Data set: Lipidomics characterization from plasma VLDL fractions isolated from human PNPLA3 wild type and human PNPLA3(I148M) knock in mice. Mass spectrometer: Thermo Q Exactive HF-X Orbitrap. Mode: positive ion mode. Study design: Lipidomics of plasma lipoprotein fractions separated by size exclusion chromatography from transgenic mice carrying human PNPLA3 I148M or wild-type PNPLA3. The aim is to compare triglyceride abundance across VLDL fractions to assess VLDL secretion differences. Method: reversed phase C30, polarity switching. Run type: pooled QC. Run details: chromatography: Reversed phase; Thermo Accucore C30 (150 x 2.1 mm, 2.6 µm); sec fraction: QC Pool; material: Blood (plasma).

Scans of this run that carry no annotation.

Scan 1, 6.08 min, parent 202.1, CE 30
#m/z	RA
54.7	92
63.7	100
72.1	85
128.8	92

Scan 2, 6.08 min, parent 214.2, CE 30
#m/z	RA
50.3	100
59.0	70
64.0	75
75.4	74
78.5	72
78.6	75
80.6	75
84.6	82
108.5	87
123.5	80

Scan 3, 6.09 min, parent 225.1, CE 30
#m/z	RA
62.7	30
71.0	25
80.6	25
90.9	24
92.0	22
96.6	25
101.6	24
137.3	23
208.6	26
222.0	100

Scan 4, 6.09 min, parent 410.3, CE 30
#m/z	RA
54.4	30
77.9	34
87.2	31
96.6	31
113.2	31
221.9	81
221.9	100
301.5	44
351.4	32
388.9	33

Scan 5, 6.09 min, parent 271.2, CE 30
#m/z	RA
59.9	80
66.9	93
67.4	76
67.5	83
70.3	87
84.5	88
94.0	100
120.3	95
141.9	75
163.6	78

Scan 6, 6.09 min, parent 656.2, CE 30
#m/z	RA
62.2	50
131.1	47
134.5	50
136.4	49
176.7	52
225.3	100
342.3	53
346.3	47
386.4	51
465.5	49

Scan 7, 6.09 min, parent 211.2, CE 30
#m/z	RA
62.3	83
62.4	85
64.9	85
70.3	94
73.5	90
95.9	100
120.7	83
121.1	87
159.2	87
168.7	87

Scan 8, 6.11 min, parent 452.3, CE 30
#m/z	RA
62.9	29
65.4	32
65.4	31
71.0	31
84.5	33
140.6	28
221.8	100
221.8	46
301.5	28
301.5	44

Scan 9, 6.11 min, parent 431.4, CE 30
#m/z	RA
65.3	39
67.9	37
73.9	34
75.3	35
84.2	34
115.1	35
210.3	40
224.9	100
284.4	36
301.5	42

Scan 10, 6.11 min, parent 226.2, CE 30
#m/z	RA
54.9	91
59.3	86
61.9	93
77.8	87
81.4	100
96.9	100
102.4	88
106.3	86
115.2	85
175.3	90

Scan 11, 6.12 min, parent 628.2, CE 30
#m/z	RA
65.2	28
71.1	31
73.8	26
168.3	26
221.3	100
221.3	76
223.5	29
301.5	52
568.5	30
571.1	32

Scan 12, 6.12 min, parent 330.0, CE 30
#m/z	RA
74.1	24
77.3	34
80.8	26
88.5	26
176.5	25
193.2	26
222.0	51
222.0	100
245.8	25
301.5	25

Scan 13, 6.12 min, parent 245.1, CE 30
#m/z	RA
51.6	33
62.8	31
68.1	40
68.1	35
70.9	32
77.2	36
80.7	38
107.4	32
224.1	100
235.9	33

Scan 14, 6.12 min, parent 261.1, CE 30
#m/z	RA
56.6	25
65.4	28
65.4	25
74.1	25
82.8	27
84.3	25
135.0	29
158.9	26
188.3	26
222.1	100

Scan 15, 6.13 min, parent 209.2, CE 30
#m/z	RA
60.1	86
62.7	84
67.9	100
68.0	75
70.9	76
73.9	93
84.3	75
93.2	85
120.4	79
200.8	77

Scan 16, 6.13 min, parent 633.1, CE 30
#m/z	RA
52.6	52
56.1	50
60.9	52
68.0	60
68.0	61
79.2	57
107.7	49
119.2	54
225.6	100
247.0	52

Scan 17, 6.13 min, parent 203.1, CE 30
#m/z	RA
61.1	100
62.7	99
62.8	88
73.9	94
80.6	97
88.2	93
135.6	88
139.2	89
144.7	85
149.3	90

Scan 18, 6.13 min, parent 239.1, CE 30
#m/z	RA
62.7	47
62.7	46
67.9	46
67.9	47
70.8	50
70.8	46
70.8	56
80.4	55
105.6	49
225.6	100

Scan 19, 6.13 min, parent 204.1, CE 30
#m/z	RA
72.6	85
73.0	93
77.1	100
97.7	90
100.4	89
105.1	85
114.2	86
125.1	87
133.0	84
149.5	94

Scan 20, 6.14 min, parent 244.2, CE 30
#m/z	RA
63.3	58
63.3	60
63.3	75
68.6	62
177.5	61
189.3	57
216.6	65
219.7	61
224.4	78
224.4	100

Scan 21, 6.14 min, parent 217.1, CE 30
#m/z	RA
51.3	77
52.5	83
57.6	85
59.5	87
62.9	74
65.4	86
80.6	93
86.0	88
143.8	78
167.0	100

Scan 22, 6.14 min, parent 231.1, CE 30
#m/z	RA
58.3	19
62.7	19
65.3	25
68.0	19
79.0	18
88.4	19
89.5	17
98.1	18
189.1	18
222.4	100

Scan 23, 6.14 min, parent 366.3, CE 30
#m/z	RA
68.0	52
70.9	48
72.4	49
78.1	48
80.1	46
108.4	51
108.6	46
223.2	100
223.3	82
231.3	53

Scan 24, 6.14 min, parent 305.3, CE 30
#m/z	RA
65.3	20
65.5	25
73.8	26
157.0	20
158.9	20
182.4	21
202.1	21
220.7	21
222.6	100
245.7	26

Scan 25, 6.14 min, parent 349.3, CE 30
#m/z	RA
56.8	40
58.6	41
61.1	47
68.6	42
118.1	48
137.4	43
149.3	42
222.6	100
222.6	93
301.5	47

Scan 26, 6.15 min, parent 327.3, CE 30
#m/z	RA
63.6	26
65.4	26
68.1	25
88.0	34
92.6	25
92.6	27
102.1	28
221.9	39
221.9	100
301.5	36

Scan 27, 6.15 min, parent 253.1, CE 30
#m/z	RA
70.9	52
80.6	43
100.5	43
135.0	51
173.8	42
197.9	46
200.5	42
223.9	100
224.0	58
249.4	48

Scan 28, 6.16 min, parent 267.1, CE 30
#m/z	RA
65.3	64
67.9	67
71.0	64
80.0	70
90.0	63
126.4	63
127.2	58
162.4	65
170.4	62
225.7	100

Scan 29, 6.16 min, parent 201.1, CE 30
#m/z	RA
73.8	88
80.9	80
82.6	94
117.1	81
127.8	92
131.1	94
159.1	81
163.7	80
175.2	100
195.1	83

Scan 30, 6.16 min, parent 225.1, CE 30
#m/z	RA
60.9	47
63.3	47
86.7	47
100.2	61
108.3	45
134.4	48
147.2	47
159.9	44
224.9	100
225.1	45

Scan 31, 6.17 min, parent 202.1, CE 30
#m/z	RA
51.3	91
61.7	97
62.6	99
65.3	87
65.3	97
73.8	100
73.9	94
88.3	95
128.6	99
160.6	91

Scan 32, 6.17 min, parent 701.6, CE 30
#m/z	RA
58.6	71
63.3	64
216.1	63
253.9	63
301.5	72
301.5	100
384.9	73
389.5	66
556.9	71
593.0	67

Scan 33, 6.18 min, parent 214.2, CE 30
#m/z	RA
56.5	81
64.8	100
67.4	99
83.8	88
91.1	83
91.8	89
94.3	94
96.2	88
97.7	82
131.1	84

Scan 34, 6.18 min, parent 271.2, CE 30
#m/z	RA
55.7	18
62.5	16
65.0	21
67.6	20
70.5	17
73.8	18
84.3	16
99.4	16
108.5	16
220.7	100

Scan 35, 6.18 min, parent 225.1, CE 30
#m/z	RA
62.4	29
62.5	30
62.5	29
64.8	41
65.0	28
67.6	35
70.5	31
70.5	28
221.9	100
222.0	59

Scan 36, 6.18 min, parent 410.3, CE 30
#m/z	RA
57.3	30
68.4	39
70.4	32
109.1	27
183.3	28
221.9	100
221.9	57
235.2	30
301.5	33
322.4	31

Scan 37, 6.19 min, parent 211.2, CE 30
#m/z	RA
50.5	85
58.1	93
62.7	87
62.7	87
65.2	94
65.3	86
65.3	84
114.9	85
127.0	87
200.6	100

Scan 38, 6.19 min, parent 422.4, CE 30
#m/z	RA
63.3	36
78.7	26
85.7	28
88.8	25
105.1	25
171.2	26
221.8	100
225.1	29
301.5	25
422.5	30

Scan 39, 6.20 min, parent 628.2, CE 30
#m/z	RA
62.2	45
81.3	45
84.6	44
133.5	48
157.1	53
207.6	48
208.9	44
224.9	100
233.4	53
511.1	50

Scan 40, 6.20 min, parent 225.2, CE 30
#m/z	RA
57.3	29
64.9	28
65.4	36
80.7	29
91.8	32
93.2	28
131.2	30
147.9	28
221.8	62
221.8	100

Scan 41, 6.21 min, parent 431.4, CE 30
#m/z	RA
55.5	25
73.8	24
81.7	28
106.1	25
127.3	29
150.5	26
221.6	100
301.5	30
301.5	33
328.8	26

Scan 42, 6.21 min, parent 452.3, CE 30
#m/z	RA
63.5	19
72.0	17
73.9	17
221.5	100
263.8	16
291.6	19
301.5	19
340.9	17
389.8	17
393.8	19

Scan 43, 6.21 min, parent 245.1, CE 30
#m/z	RA
50.2	28
63.7	27
68.1	27
68.1	29
71.0	30
74.0	34
74.1	34
92.7	30
222.0	100
222.0	44

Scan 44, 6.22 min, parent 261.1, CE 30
#m/z	RA
51.3	23
58.6	23
65.5	29
68.1	26
81.3	27
83.3	29
125.7	25
131.6	24
222.1	100
222.1	40

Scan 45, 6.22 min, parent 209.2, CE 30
#m/z	RA
57.8	88
63.5	84
66.6	83
68.2	84
75.3	100
77.3	86
80.1	84
80.7	92
116.4	86
182.3	81

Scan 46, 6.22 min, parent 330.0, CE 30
#m/z	RA
51.8	49
60.3	45
72.1	49
86.2	47
139.8	53
152.3	59
215.9	49
224.9	100
224.9	69
284.8	47

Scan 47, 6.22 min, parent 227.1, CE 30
#m/z	RA
55.0	46
58.7	58
65.9	66
68.6	49
73.7	52
80.3	52
93.1	47
98.7	63
108.2	58
224.9	100

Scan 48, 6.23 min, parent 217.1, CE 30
#m/z	RA
65.3	94
65.4	80
67.9	91
68.1	91
80.4	90
136.0	75
156.0	92
213.2	73
213.8	100
217.5	82

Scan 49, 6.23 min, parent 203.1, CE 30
#m/z	RA
50.4	76
59.6	72
62.8	84
62.9	100
68.1	80
68.7	75
71.5	76
98.0	77
143.5	85
191.4	79

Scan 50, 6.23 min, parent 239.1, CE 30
#m/z	RA
50.2	36
65.3	36
68.0	46
70.9	50
70.9	38
73.9	36
73.9	35
85.1	37
224.4	100
224.5	45

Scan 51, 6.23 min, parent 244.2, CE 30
#m/z	RA
67.8	58
67.9	57
70.8	58
70.8	56
77.1	55
102.0	59
134.4	57
225.6	69
225.6	100
235.7	59

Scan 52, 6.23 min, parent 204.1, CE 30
#m/z	RA
52.6	94
57.4	88
58.6	88
74.6	86
97.9	100
105.0	85
109.2	99
110.5	85
147.5	88
183.1	94

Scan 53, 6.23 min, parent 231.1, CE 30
#m/z	RA
62.9	18
62.9	18
66.9	18
80.7	21
87.3	19
105.1	18
127.3	17
128.3	17
208.1	21
222.4	100

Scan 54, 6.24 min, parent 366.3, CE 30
#m/z	RA
61.9	29
62.5	24
62.8	26
62.8	26
65.4	26
68.0	33
68.1	28
151.2	25
223.2	100
253.9	29

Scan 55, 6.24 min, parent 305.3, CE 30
#m/z	RA
59.6	21
60.6	22
68.0	23
68.0	27
73.9	23
89.0	23
99.7	23
122.1	21
222.6	100
277.9	22

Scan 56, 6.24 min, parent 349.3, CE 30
#m/z	RA
58.6	28
62.8	28
65.3	27
77.1	28
80.5	31
80.6	28
146.0	26
180.4	26
223.5	31
223.5	100

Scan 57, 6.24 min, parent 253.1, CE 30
#m/z	RA
55.4	17
63.0	23
64.4	18
70.9	18
73.4	17
75.3	19
145.6	21
161.1	17
220.8	100
220.9	43

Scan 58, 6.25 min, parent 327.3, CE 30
#m/z	RA
103.8	33
117.0	30
139.2	32
142.8	33
166.2	33
222.9	100
225.1	39
275.0	33
301.5	36
301.5	33

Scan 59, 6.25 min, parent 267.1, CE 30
#m/z	RA
65.3	47
70.9	50
70.9	50
80.6	45
80.6	47
121.7	51
135.5	48
225.7	100
225.7	53
253.9	46

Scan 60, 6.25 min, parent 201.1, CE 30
#m/z	RA
52.9	91
55.0	84
88.4	88
90.5	86
96.5	80
96.6	89
112.5	85
141.4	81
149.8	91
162.7	100
